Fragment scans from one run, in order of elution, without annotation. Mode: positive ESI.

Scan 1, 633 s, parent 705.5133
abundant (over 40%)	705.5104

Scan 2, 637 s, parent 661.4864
abundant (over 40%)	661.4844
low abundance (up to 10%)	661.5791 / 661.6237

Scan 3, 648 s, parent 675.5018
abundant (over 40%)	675.4995

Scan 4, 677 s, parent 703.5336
abundant (over 40%)	703.5314

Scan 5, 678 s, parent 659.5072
abundant (over 40%)	659.5057

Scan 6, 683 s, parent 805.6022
abundant (over 40%)	805.5988
low abundance (up to 10%)	55.0836 / 62.0800 / 68.0965 / 74.9285 / 84.0804 / 85.9295 / 108.9487 / 110.8570 / 133.1009 / 143.0631 / 303.7097 / 355.3766 / 376.2898 / 393.2025 / 521.9468 / 677.8099 / 754.1688

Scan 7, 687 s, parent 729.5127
abundant (over 40%)	729.5105
low abundance (up to 10%)	529.3333

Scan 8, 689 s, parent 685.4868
abundant (over 40%)	685.4838
low abundance (up to 10%)	485.3051

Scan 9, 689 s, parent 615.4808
abundant (over 40%)	615.4795
low abundance (up to 10%)	614.3369 / 614.4297 / 615.6046

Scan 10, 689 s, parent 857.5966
abundant (over 40%)	857.5930
low abundance (up to 10%)	61.9654 / 64.0222 / 112.8943 / 116.8638 / 117.0948 / 156.1907 / 172.0916 / 198.9880 / 221.8481 / 229.1376 / 246.1260 / 298.8921 / 323.0530 / 372.1686 / 470.5489 / 488.4134 / 646.8395 / 797.3680 / 840.8323

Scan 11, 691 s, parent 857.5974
abundant (over 40%)	857.5924
low abundance (up to 10%)	50.0213 / 65.0118 / 68.0638 / 75.0726 / 80.9676 / 83.0262 / 131.0849 / 185.0709 / 222.2737 / 296.7492 / 322.8275 / 375.3838 / 403.8607 / 408.8752 / 419.2232 / 422.8113 / 448.0464 / 521.9767 / 606.1520

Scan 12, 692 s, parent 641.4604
abundant (over 40%)	641.4578
low abundance (up to 10%)	441.2806

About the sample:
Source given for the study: environmental samples
MS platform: LTQ Orbitrap Elite
Material: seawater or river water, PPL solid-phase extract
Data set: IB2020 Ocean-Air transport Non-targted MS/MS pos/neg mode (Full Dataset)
